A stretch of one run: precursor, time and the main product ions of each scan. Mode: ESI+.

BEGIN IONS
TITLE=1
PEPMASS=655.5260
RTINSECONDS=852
90.9781 31
123.0444 33
179.1081 40
187.7716 47
289.2637 53
310.2787 44
324.2022 59
329.2206 40
330.6975 51
333.2737 43
344.2190 37
347.2617 33
352.2364 78
488.7823 47
580.3604 37
589.4587 76
591.4575 39
620.5436 40
636.9233 61
637.0372 46
637.4183 74
637.9394 34
648.0489 34
653.3765 47
653.4358 73
653.5112 745
653.7137 33
655.5201 999
END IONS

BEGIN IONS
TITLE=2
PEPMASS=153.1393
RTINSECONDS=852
112.0716 116
153.1369 999
END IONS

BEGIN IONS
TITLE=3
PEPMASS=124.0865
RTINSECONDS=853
123.0507 33
123.0894 235
123.8740 11
123.8982 12
123.9653 61
124.0377 29
124.0868 999
END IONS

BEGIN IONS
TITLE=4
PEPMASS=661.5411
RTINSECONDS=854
87.0427 89
158.9618 37
191.0306 60
201.1482 42
267.1273 131
288.9001 46
324.1931 62
352.2359 44
356.2660 56
379.2845 37
402.1739 41
423.2737 37
456.8435 87
466.2797 72
499.4817 41
523.4848 42
547.0190 62
578.4884 52
591.4810 75
592.4700 56
599.4044 39
607.4631 42
619.0596 46
658.5446 338
658.6367 46
659.5007 174
659.5443 298
661.5375 999
END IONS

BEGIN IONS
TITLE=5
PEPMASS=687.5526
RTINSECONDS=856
101.0586 33
127.0856 33
172.0377 28
206.1943 25
245.1521 27
255.1365 26
277.2003 29
302.2021 23
357.2720 23
451.1717 22
519.1300 32
554.3719 27
566.4631 22
620.4459 41
629.7662 35
633.4960 57
641.4969 23
653.5271 35
655.5069 55
668.9973 25
684.4633 35
684.5561 114
685.2173 29
685.4579 42
685.5117 81
685.5901 60
685.8227 27
687.5532 999
END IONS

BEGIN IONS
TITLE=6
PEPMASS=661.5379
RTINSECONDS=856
87.0419 40
100.1116 58
101.0738 43
134.9998 38
162.0498 58
226.9549 65
322.2161 75
324.2002 143
329.1216 38
334.3080 65
338.2778 43
353.2440 60
407.3720 53
524.8428 57
591.4562 58
592.4903 70
622.6892 50
622.9426 80
631.9689 37
640.4362 57
658.4539 92
658.5349 387
659.1940 42
659.3713 60
659.4813 239
659.5339 203
659.6544 57
661.5319 999
END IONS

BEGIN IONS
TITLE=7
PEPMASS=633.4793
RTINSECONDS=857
80.9517 43
133.0868 41
158.9682 50
205.1532 38
226.9502 77
241.1171 51
265.0336 38
267.1351 47
273.1917 40
293.2011 50
322.2582 40
324.1952 44
326.2153 113
327.8743 53
331.2051 41
365.7576 47
380.7416 44
447.7322 46
507.4265 46
526.3514 46
565.4525 81
612.4038 44
630.5050 47
630.5801 50
631.4243 56
631.4592 101
631.5214 197
633.4808 999
END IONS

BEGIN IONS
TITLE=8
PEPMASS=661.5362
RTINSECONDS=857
147.0477 40
162.0514 35
165.1577 39
214.0132 67
223.1236 35
263.1417 34
267.1875 37
284.8267 49
324.1993 67
343.2906 37
351.2323 44
380.2343 35
421.3579 35
425.1134 37
520.9270 40
524.8066 35
527.6855 50
554.3546 74
561.4470 39
570.7122 42
595.5019 45
657.5372 72
657.5768 39
658.4716 37
658.5477 347
659.4949 164
659.5618 245
661.5354 999
END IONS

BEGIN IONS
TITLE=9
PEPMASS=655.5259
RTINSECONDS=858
137.0562 48
201.1236 46
209.1423 64
226.9531 59
276.1275 57
279.1290 48
330.2524 62
344.0668 105
354.8945 48
402.7610 46
430.9067 105
439.1505 48
450.8428 48
518.5607 52
569.4580 48
576.0338 82
587.5062 57
591.4777 64
613.5193 46
637.1215 73
637.4137 55
637.4610 87
637.7084 62
652.5651 48
653.1544 46
653.5052 657
653.8959 64
655.5184 999
END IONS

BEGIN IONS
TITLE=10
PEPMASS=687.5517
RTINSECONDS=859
137.1045 26
158.9669 21
264.9302 32
271.1608 26
311.1209 25
321.2950 28
349.1936 19
383.2148 29
421.6910 19
511.9998 19
547.9704 27
554.3757 20
572.2879 29
615.4701 20
618.0302 22
618.1604 29
619.5220 29
620.5316 40
633.4772 38
670.4377 34
684.4036 51
684.5544 47
684.5876 59
685.2231 26
685.4383 57
685.5510 222
685.7992 27
687.5529 999
END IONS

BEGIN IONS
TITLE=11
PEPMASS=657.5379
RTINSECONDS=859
87.0431 49
101.0676 47
133.0879 59
145.0092 64
162.9906 53
200.9538 66
211.0755 51
227.9549 66
312.0375 49
312.3568 57
317.1774 49
319.3446 47
324.1959 47
348.2501 49
421.3617 64
438.2873 57
572.4952 53
587.4913 57
588.5444 51
591.4679 76
636.9273 80
637.1790 94
653.4677 47
654.3385 62
654.5070 207
655.4357 76
655.5245 999
657.5399 989
END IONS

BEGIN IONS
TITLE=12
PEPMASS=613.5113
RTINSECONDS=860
117.0687 50
183.1224 45
184.8913 62
199.1119 68
209.1181 60
223.1262 50
225.1495 78
226.9476 41
244.0360 49
299.0096 66
357.0659 50
362.9308 47
409.2605 66
435.2834 62
455.4591 56
496.3429 93
532.7264 50
545.4811 60
565.0537 49
566.8566 43
605.5981 43
606.6193 49
610.4993 118
610.5789 54
610.6771 62
611.0181 60
611.5024 536
613.5154 999
END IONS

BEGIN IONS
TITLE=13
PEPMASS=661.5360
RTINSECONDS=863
87.0448 43
123.0929 80
125.0903 55
145.0185 36
226.9491 80
268.1296 43
293.6875 58
295.1703 44
323.1501 47
324.2079 36
326.2116 46
351.2263 54
382.3065 39
421.3659 63
521.4083 50
552.3906 47
561.3708 44
591.4717 205
592.4866 49
613.0029 38
657.5291 52
658.5455 487
658.6362 47
658.9725 50
659.3334 47
659.5045 229
659.5615 233
661.5316 999
END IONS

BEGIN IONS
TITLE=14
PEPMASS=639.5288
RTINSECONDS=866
101.0496 41
101.0700 252
158.9605 41
162.9936 43
175.0423 43
184.8796 41
247.1684 49
271.1434 34
319.2705 40
330.2515 97
430.2777 35
433.9168 34
438.3937 47
445.8491 34
537.5376 35
633.6101 37
635.4857 55
636.4317 114
636.5082 35
636.9329 329
637.1843 541
637.3460 53
637.4316 390
637.5117 866
637.6880 344
637.7723 37
637.9396 77
639.5304 999
END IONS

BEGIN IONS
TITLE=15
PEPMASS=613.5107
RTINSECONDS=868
158.0316 48
184.8884 34
193.1855 28
207.1599 38
252.8697 51
263.1217 32
311.3144 29
331.0982 37
425.1991 29
435.9765 28
473.3872 48
507.0064 38
542.9243 33
550.5172 28
565.9017 29
598.4537 30
601.8163 28
609.9294 33
610.4799 43
610.6829 28
611.4975 917
611.8721 30
613.5125 999
END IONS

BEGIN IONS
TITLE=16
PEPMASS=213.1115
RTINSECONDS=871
83.0869 79
112.1172 55
130.0815 122
131.0299 75
145.0435 79
170.0702 71
171.0650 55
171.1018 122
173.0916 79
213.1110 999
END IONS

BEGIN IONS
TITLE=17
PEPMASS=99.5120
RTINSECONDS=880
74.9374 47
78.9986 117
88.0034 831
89.0018 117
89.9514 57
92.9451 127
97.0086 999
98.0063 167
END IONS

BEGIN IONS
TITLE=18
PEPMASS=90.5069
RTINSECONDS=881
74.9376 63
77.9988 46
78.9980 142
83.9945 30
84.9439 33
87.0037 43
88.0036 999
89.0005 73
END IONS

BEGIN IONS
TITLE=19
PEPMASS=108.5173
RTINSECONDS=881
87.0094 328
88.0048 183
94.0137 351
95.0129 259
97.0105 999
98.0142 534
100.0095 183
106.0158 381
END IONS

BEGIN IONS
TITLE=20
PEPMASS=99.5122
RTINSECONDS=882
78.9992 163
83.0614 32
83.9990 58
88.0037 696
89.0014 88
92.9485 37
97.0096 999
97.0506 39
98.0056 87
END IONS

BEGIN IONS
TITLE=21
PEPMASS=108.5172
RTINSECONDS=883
77.9982 165
78.0133 78
78.9978 124
81.9944 156
87.0037 454
89.0063 50
95.0101 147
95.0307 179
96.0089 445
97.0111 376
97.9840 137
98.0129 999
106.0150 307
END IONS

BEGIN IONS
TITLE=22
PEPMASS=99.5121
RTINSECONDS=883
77.9992 55
79.0001 206
87.0049 74
88.0033 283
89.0016 89
90.9448 42
92.9495 44
96.0093 126
97.0097 999
98.0064 109
END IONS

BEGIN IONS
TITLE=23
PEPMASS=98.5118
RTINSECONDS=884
74.9356 34
77.9981 45
86.0041 91
87.0040 988
88.0028 146
95.0123 117
96.0094 999
97.0083 214
END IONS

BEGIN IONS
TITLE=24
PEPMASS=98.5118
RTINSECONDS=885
77.9993 70
86.0057 94
87.0037 999
88.0035 46
90.9459 75
95.0110 70
96.0086 902
97.0093 84
END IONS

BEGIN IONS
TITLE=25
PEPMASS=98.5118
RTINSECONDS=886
77.9978 71
82.9955 37
86.0059 161
87.0038 982
90.9468 68
95.0111 65
96.0091 999
97.0088 67
END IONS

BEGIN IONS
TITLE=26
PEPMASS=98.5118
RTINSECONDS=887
77.9988 136
86.0064 92
87.0036 999
90.9473 45
95.0118 64
96.0087 788
END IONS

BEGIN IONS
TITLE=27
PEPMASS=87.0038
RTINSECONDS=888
86.0056 240
87.0031 999
END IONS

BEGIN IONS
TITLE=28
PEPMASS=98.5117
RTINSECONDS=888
77.9980 63
86.0064 101
87.0040 999
90.9474 59
95.0110 87
96.0091 707
END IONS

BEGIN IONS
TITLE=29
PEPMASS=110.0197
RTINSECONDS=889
77.9987 90
86.0066 109
87.0038 999
90.9476 39
95.0122 92
96.0092 682
98.0139 58
99.0124 276
99.9483 52
105.0145 66
END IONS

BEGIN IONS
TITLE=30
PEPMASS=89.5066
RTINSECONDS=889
77.9984 80
86.0062 95
87.0040 999
END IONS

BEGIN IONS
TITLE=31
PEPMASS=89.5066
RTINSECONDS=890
77.9987 79
86.0063 88
87.0039 999
END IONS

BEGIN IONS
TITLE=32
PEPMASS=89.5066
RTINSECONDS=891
77.9992 78
86.0060 91
87.0036 999
END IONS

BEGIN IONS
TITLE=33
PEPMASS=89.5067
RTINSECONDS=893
77.9982 53
86.0061 111
87.0040 999
END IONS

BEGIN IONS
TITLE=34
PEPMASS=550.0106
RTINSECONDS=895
115.9612 188
133.9734 239
247.9326 65
254.8855 63
279.8917 85
319.9317 87
321.9217 131
430.7627 61
437.8020 63
440.7607 77
462.2259 65
483.7609 73
485.8397 63
494.5032 65
496.2112 67
498.2517 89
499.7142 73
508.0439 65
526.0002 202
526.9897 999
527.4995 103
527.9891 99
529.9993 69
536.9914 113
537.9880 73
538.5070 152
538.9938 69
539.5040 67
END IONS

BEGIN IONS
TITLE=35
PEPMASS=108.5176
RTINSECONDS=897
77.9992 159
86.0065 89
87.0037 999
90.9483 83
95.0102 73
96.0091 675
97.0070 67
99.9478 202
105.0139 52
END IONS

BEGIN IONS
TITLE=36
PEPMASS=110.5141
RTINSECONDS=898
77.9989 107
86.0065 164
87.0037 999
88.0040 147
90.9477 45
95.0138 44
96.0094 513
97.0091 164
98.0084 36
99.0140 114
99.9485 135
105.0138 56
106.0158 73
END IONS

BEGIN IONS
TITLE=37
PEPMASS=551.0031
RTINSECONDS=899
74.9325 114
115.9585 264
133.9691 136
208.9653 103
227.9282 121
229.9306 118
247.9305 239
298.7642 189
299.9203 118
337.1886 103
337.9427 178
375.7065 103
420.1771 114
446.0107 114
463.7423 118
470.9709 132
471.9840 136
474.7439 114
475.0943 125
496.2343 125
506.1755 114
507.0694 107
511.4934 139
526.4930 128
526.9905 999
527.4989 246
528.9702 207
536.9918 439
END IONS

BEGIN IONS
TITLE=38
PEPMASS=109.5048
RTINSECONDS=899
77.9977 112
87.0041 999
88.0048 44
90.9466 55
96.0096 537
97.0097 61
99.9472 140
106.0141 38
END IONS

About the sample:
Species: Mus musculus
MS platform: maXis
Time: 11 months
Health: HCC
Antibiotics: none
Material: feces
Treatment: high-fat diet
Extract: ethanol-water (9:1)
Strain: C57Bl/6
Method: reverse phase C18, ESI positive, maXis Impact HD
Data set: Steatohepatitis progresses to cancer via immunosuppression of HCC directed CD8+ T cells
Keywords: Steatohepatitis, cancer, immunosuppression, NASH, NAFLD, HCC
